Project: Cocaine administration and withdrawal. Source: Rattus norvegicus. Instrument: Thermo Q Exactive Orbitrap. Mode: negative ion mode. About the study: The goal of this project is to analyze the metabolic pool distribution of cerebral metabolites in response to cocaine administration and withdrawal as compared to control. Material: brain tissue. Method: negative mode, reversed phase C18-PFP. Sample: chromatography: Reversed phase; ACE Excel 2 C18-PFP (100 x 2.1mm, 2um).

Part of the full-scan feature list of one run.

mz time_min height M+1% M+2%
382.2 5.55 2.6e4 - -
848.3 5.55 1.9e4 - -
184.1 5.55 1.8e4 - -
915.0 5.55 1.5e4 - -
397.4 5.55 1.4e4 - -
775.6 5.55 1.4e4 - -
845.0 5.55 1.3e4 - -
781.6 5.55 1.2e4 48 -
895.0 5.55 1.1e4 - -
593.8 5.55 1.0e4 - -
167.1 5.55 9.6e3 - -
673.5 5.55 9.6e3 - -
643.4 5.55 9.0e3 - -
829.5 5.55 8.7e3 - -
727.1 5.55 8.6e3 - -
910.4 5.55 7.6e3 - -
679.8 5.55 6.5e3 - -
808.7 5.55 5.9e3 - -
692.7 5.55 5.6e3 - -
183.2 5.55 5.6e3 - -
771.1 5.56 2.4e4 - -
843.7 5.56 2.4e4 63 -
604.4 5.56 2.2e4 44 -
890.5 5.56 2.2e4 73 -
930.3 5.56 2.2e4 - -
583.6 5.56 2.1e4 - -
766.4 5.56 1.6e4 - -
816.4 5.56 9.8e3 - -
592.8 5.56 9.7e3 - -
708.2 5.56 8.4e3 - -
597.2 5.56 6.8e3 - -
87.1 5.56 5.5e3 - -
394.5 5.56 2.9e4 - -
895.8 5.56 1.9e4 - -
660.9 5.56 1.9e4 - -
850.3 5.56 1.6e4 - -
690.6 5.56 1.5e4 - -
773.6 5.56 1.3e4 - -
438.6 5.56 1.2e4 - -
709.4 5.56 1.1e4 - -
711.5 5.56 1.0e4 - -
955.1 5.56 9.6e3 - -
747.6 5.56 8.7e3 - -
942.6 5.56 8.0e3 - -
343.3 5.56 7.8e3 - -
741.5 5.56 7.6e3 - -
441.3 5.56 7.6e3 - -
792.2 5.57 2.8e4 - -
433.3 5.57 2.3e4 - -
394.3 5.57 2.3e4 - -
115.0 5.57 1.4e4 - -
842.4 5.57 5.7e3 - -
658.6 5.58 3.3e4 - -
674.8 5.58 3.2e4 - -
417.3 5.58 2.0e4 - -
719.7 5.58 1.7e4 - -
787.4 5.58 1.6e4 - -
684.8 5.58 1.4e4 - -
563.8 5.58 1.4e4 - -
811.3 5.58 1.3e4 - -
669.4 5.58 1.3e4 - -
722.7 5.58 1.2e4 - -
917.2 5.58 1.2e4 90 -
613.3 5.58 1.1e4 - -
299.3 5.58 1.1e4 - -
672.4 5.58 1.1e4 - -
912.6 5.58 1.0e4 - -
577.7 5.58 1.0e4 - -
544.3 5.58 9.6e3 - -
555.6 5.58 8.8e3 - -
368.4 5.58 8.0e3 - -
884.4 5.58 6.5e3 - -
634.8 5.58 3.5e4 - -
416.4 5.58 3.2e4 - -
430.9 5.58 3.0e4 - -
581.9 5.58 2.8e4 - -
650.7 5.58 2.6e4 - -
534.4 5.58 2.3e4 - -
957.5 5.58 2.3e4 74 -
399.1 5.58 2.3e4 - -
896.7 5.58 2.1e4 83 -
952.2 5.58 1.6e4 - -
606.9 5.58 1.6e4 - -
657.6 5.58 1.5e4 - -
407.4 5.58 1.5e4 - -
702.4 5.58 1.4e4 - -
378.3 5.58 1.4e4 - -
341.4 5.58 1.3e4 - -
225.2 5.58 1.3e4 - -
778.5 5.58 1.1e4 - -
313.4 5.58 9.9e3 - -
693.3 5.58 9.4e3 - -
424.6 5.58 8.4e3 - -
999.5 5.58 8.4e3 - -
137.1 5.58 7.7e3 - -
141.0 5.58 6.2e3 - -
809.7 5.58 5.9e3 - -
665.2 5.59 3.2e4 - -
649.7 5.59 3.1e4 - -
213.1 5.59 2.4e4 - -
402.2 5.59 2.3e4 - -
776.5 5.59 2.0e4 57 -
959.2 5.59 1.9e4 - -
937.3 5.59 1.7e4 - -
950.2 5.59 1.7e4 - -
733.6 5.59 1.6e4 - -
994.3 5.59 1.4e4 - -
757.3 5.59 1.2e4 - -
780.6 5.59 1.2e4 - -
348.3 5.59 1.0e4 - -
197.1 5.59 9.7e3 - -
410.5 5.59 8.7e3 - -
571.3 5.59 8.3e3 - -
462.5 5.59 8.3e3 - -
550.3 5.59 7.2e3 - -
983.0 5.59 6.2e3 - -
600.3 5.60 3.1e4 - -
834.7 5.60 2.3e4 - -
799.1 5.60 2.2e4 - -
945.3 5.60 2.0e4 - -
871.1 5.60 1.9e4 - -
652.3 5.60 1.9e4 - -
919.5 5.60 1.9e4 - -
721.5 5.60 1.6e4 - -
941.1 5.60 1.6e4 - -
377.3 5.60 1.5e4 - -
389.3 5.60 1.5e4 - -
483.1 5.60 1.3e4 - -
185.2 5.60 1.0e4 - -
711.9 5.60 9.9e3 - -
419.5 5.60 9.3e3 - -
522.5 5.60 6.4e3 - -
619.7 5.60 2.9e4 - -
680.5 5.60 2.8e4 - -
925.2 5.60 2.7e4 - -
373.3 5.60 2.3e4 - -
539.0 5.60 2.0e4 - -
393.2 5.60 2.0e4 - -
395.3 5.60 1.9e4 - -
787.1 5.60 1.9e4 - -
523.4 5.60 1.9e4 - -
911.9 5.60 1.9e4 - -
480.6 5.60 1.9e4 - -
628.4 5.60 1.8e4 - -
370.6 5.60 1.7e4 - -
293.2 5.60 1.7e4 - -
849.7 5.60 1.6e4 - -
840.4 5.60 1.4e4 - -
588.3 5.60 1.3e4 - -
428.4 5.60 1.2e4 - -
964.0 5.60 1.1e4 95 -
643.4 5.60 9.7e3 - -
125.1 5.60 6.6e3 - -
537.7 5.60 5.6e3 - -
403.4 5.61 3.7e4 - -
450.4 5.61 3.6e4 - -
629.3 5.61 3.2e4 - -
554.0 5.61 3.0e4 - -
337.2 5.61 2.8e4 - -
590.7 5.61 2.4e4 - -
423.4 5.61 2.4e4 - -
730.4 5.61 2.3e4 - -
671.4 5.61 2.2e4 - -
824.5 5.61 2.1e4 - -
353.5 5.61 2.1e4 - -
924.3 5.61 1.7e4 - -
942.9 5.61 1.6e4 - -
326.5 5.61 1.4e4 - -
866.5 5.61 1.3e4 - -
506.2 5.61 1.3e4 - -
962.7 5.61 1.2e4 - -
746.6 5.61 1.2e4 - -
753.2 5.61 1.0e4 - -
189.0 5.61 9.7e3 - -
886.2 5.61 7.9e3 - -
250.9 5.61 7.7e3 - -
439.1 5.61 7.6e3 - -
400.7 5.61 6.1e3 - -
642.3 5.61 5.4e3 - -
564.9 5.62 3.7e4 - -
460.5 5.62 3.4e4 36 -
682.5 5.62 2.3e4 - -
576.2 5.62 2.3e4 - -
971.5 5.62 1.9e4 30 -
398.1 5.62 1.8e4 - -
944.2 5.62 1.7e4 - -
954.2 5.62 1.6e4 - -
802.6 5.62 1.5e4 - -
324.3 5.62 1.5e4 - -
93.0 5.62 1.5e4 - -
707.8 5.62 1.4e4 - -
383.4 5.62 1.4e4 - -
920.2 5.62 1.3e4 - -
918.8 5.62 1.3e4 - -
973.9 5.62 1.2e4 - -
818.7 5.62 1.2e4 - -
323.3 5.62 1.2e4 - -
448.5 5.62 1.1e4 - -
695.5 5.62 1.0e4 47 -
580.2 5.62 9.1e3 - -
573.3 5.62 6.6e3 - -
978.4 5.62 3.2e4 - -
922.9 5.62 2.8e4 - -
898.9 5.62 2.7e4 47 -
876.2 5.62 2.7e4 - -
671.0 5.62 2.2e4 - -
231.2 5.62 1.8e4 - -
948.4 5.62 1.8e4 - -
509.5 5.62 1.8e4 51 -
606.5 5.62 1.6e4 - -
249.3 5.62 1.5e4 - -
852.3 5.62 1.4e4 - -
812.7 5.62 1.2e4 - -
481.4 5.62 1.1e4 - -
926.5 5.62 8.8e3 - -
949.9 5.62 8.8e3 - -
579.1 5.62 8.6e3 - -
590.0 5.62 8.5e3 - -
453.4 5.62 7.5e3 - -
466.5 5.62 6.7e3 - -
398.8 5.63 2.4e4 - -
979.0 5.63 2.2e4 - -
806.2 5.63 1.8e4 - -
989.0 5.63 1.7e4 - -
683.1 5.63 1.5e4 - -
916.2 5.63 1.2e4 - -
947.8 5.63 1.1e4 - -
429.2 5.63 1.1e4 - -
801.1 5.63 1.1e4 - -
265.3 5.63 9.7e3 - -
357.0 5.63 9.7e3 - -
705.9 5.63 6.8e3 - -
763.2 5.64 2.4e4 - -
681.5 5.64 2.1e4 - -
591.9 5.64 1.8e4 - -
913.5 5.64 1.8e4 - -
897.5 5.64 1.7e4 - -
404.4 5.64 1.6e4 - -
788.3 5.64 1.3e4 - -
848.0 5.64 1.3e4 - -
980.9 5.64 1.1e4 - -
668.9 5.64 1.0e4 - -
850.6 5.64 8.9e3 - -
610.7 5.64 8.4e3 - -
609.3 5.64 6.8e3 - -
999.0 5.64 6.4e3 - -
709.5 5.64 6.2e3 - -
660.7 5.64 1.9e4 - -
674.7 5.64 1.6e4 - -
396.8 5.64 1.3e4 - -
842.0 5.64 1.2e4 - -
960.7 5.64 1.1e4 - -
698.2 5.64 1.0e4 - -
416.2 5.64 1.0e4 - -
700.9 5.64 1.0e4 - -
971.2 5.64 9.7e3 - -
920.7 5.64 9.6e3 - -
744.5 5.64 8.4e3 - -
369.4 5.64 7.8e3 - -
306.4 5.64 7.6e3 - -
596.3 5.64 7.6e3 - -
585.6 5.64 6.6e3 - -
974.9 5.64 6.5e3 - -
798.0 5.65 3.7e4 57 -
638.0 5.65 3.5e4 - -
325.3 5.65 2.0e4 - -
939.3 5.65 1.9e4 55 -
844.4 5.65 1.5e4 60 -
943.9 5.65 1.2e4 - -
993.0 5.65 9.1e3 - -
703.8 5.65 8.7e3 - -
980.3 5.65 8.1e3 - -
786.2 5.65 7.8e3 - -
911.2 5.65 7.8e3 - -
997.6 5.65 7.0e3 67 -
890.3 5.66 2.5e4 - -
878.5 5.66 2.0e4 55 -
661.2 5.66 1.7e4 - -
675.9 5.66 1.7e4 - -
843.7 5.66 1.5e4 - -
547.6 5.66 1.1e4 - -
693.7 5.66 1.0e4 - -
348.4 5.66 9.6e3 - -
794.4 5.66 8.2e3 - -
861.9 5.66 7.3e3 - -
756.1 5.66 7.1e3 - -
838.7 5.66 6.8e3 - -
259.4 5.66 6.1e3 - -
295.4 5.66 3.6e4 28 -
257.3 5.66 2.6e4 - -
563.7 5.66 1.3e4 - -
473.3 5.66 1.3e4 41 -
993.8 5.66 1.1e4 - -
544.5 5.66 9.1e3 - -
812.0 5.66 8.6e3 - -
621.0 5.66 8.3e3 - -
264.2 5.66 8.2e3 - -
271.4 5.66 7.3e3 - -
667.7 5.66 6.8e3 - -
418.4 5.66 6.4e3 - -
712.4 5.66 6.3e3 - -
708.5 5.66 5.9e3 - -
275.3 5.67 3.1e4 - -
561.7 5.67 3.0e4 - -
781.3 5.67 2.1e4 - -
901.4 5.67 1.9e4 - -
836.6 5.67 1.7e4 - -
689.9 5.67 1.6e4 - -
289.2 5.67 1.3e4 - -
543.6 5.67 1.2e4 - -
908.7 5.67 1.1e4 54 -
947.2 5.67 1.1e4 - -
872.9 5.67 9.9e3 - -
800.2 5.67 8.1e3 - -
926.1 5.67 8.0e3 - -
725.0 5.67 7.9e3 - -
502.4 5.67 7.9e3 - -
867.6 5.67 6.9e3 - -
581.8 5.67 5.9e3 - -
889.2 5.68 1.5e4 - -
654.7 5.68 1.4e4 - -
639.0 5.68 1.4e4 63 -
747.8 5.68 6.4e3 - -
161.0 5.68 5.5e3 - -
616.8 5.68 5.5e3 - -
687.6 5.68 1.6e4 - -
931.3 5.68 1.5e4 - -
944.2 5.68 1.5e4 - -
865.3 5.68 1.1e4 81 -
269.3 5.68 1.1e4 - -
558.1 5.68 1.0e4 - -
783.2 5.68 9.5e3 - -
851.5 5.68 8.1e3 - -
893.1 5.68 8.0e3 - -
669.9 5.68 7.1e3 - -
354.5 5.69 2.0e4 - -
896.3 5.69 1.6e4 - -
557.6 5.69 1.4e4 - -
408.4 5.69 9.5e3 - -
784.5 5.69 9.0e3 - -
730.7 5.69 8.6e3 - -
651.5 5.69 7.8e3 - -
847.2 5.69 7.5e3 - -
383.3 5.69 7.4e3 - -
372.4 5.69 6.7e3 - -
528.5 5.69 6.5e3 - -
527.4 5.69 5.6e3 - -
932.1 5.70 3.0e4 65 22
848.3 5.70 2.1e4 - -
674.9 5.70 2.1e4 - -
807.3 5.70 2.0e4 - -
627.1 5.70 1.8e4 - -
891.1 5.70 1.8e4 - -
655.5 5.70 1.5e4 - -
673.2 5.70 1.5e4 - -
776.5 5.70 1.2e4 76 -
407.3 5.70 1.2e4 - -
829.6 5.70 9.3e3 - -
652.5 5.70 8.6e3 - -
828.5 5.70 8.4e3 - -
578.6 5.70 8.3e3 - -
671.9 5.70 7.7e3 - -
973.4 5.70 7.5e3 - -
641.6 5.70 6.6e3 - -
607.1 5.70 6.2e3 - -
189.0 5.70 5.7e3 - -
725.8 5.70 5.5e3 - -
790.4 5.70 3.6e4 - -
835.6 5.70 2.7e4 - -
938.6 5.70 2.6e4 63 -
987.3 5.70 1.8e4 - -
929.6 5.70 1.5e4 - -
251.2 5.70 1.4e4 - -
328.6 5.70 1.3e4 - -
918.2 5.70 1.2e4 - -
936.6 5.70 1.1e4 - -
945.0 5.70 1.0e4 - -
793.6 5.70 8.3e3 - -
358.2 5.70 7.7e3 - -
704.5 5.70 7.2e3 - -
594.0 5.71 2.9e4 39 -
964.8 5.71 2.8e4 47 -
686.7 5.71 2.1e4 - -
899.8 5.71 1.8e4 - -
818.4 5.71 1.4e4 - -
820.6 5.71 1.3e4 - -
688.7 5.71 9.6e3 - -
846.6 5.71 8.5e3 - -
910.9 5.71 7.1e3 - -
499.0 5.71 7.0e3 - -
780.3 5.71 6.3e3 - -
975.5 5.72 1.5e4 - -
912.8 5.72 9.5e3 - -
245.3 5.72 8.6e3 - -
892.6 5.72 8.6e3 - -
814.6 5.72 8.4e3 - -
737.6 5.72 6.3e3 - -
871.9 5.73 8.5e3 - -
576.8 5.73 7.7e3 - -
658.9 5.73 3.7e4 - -
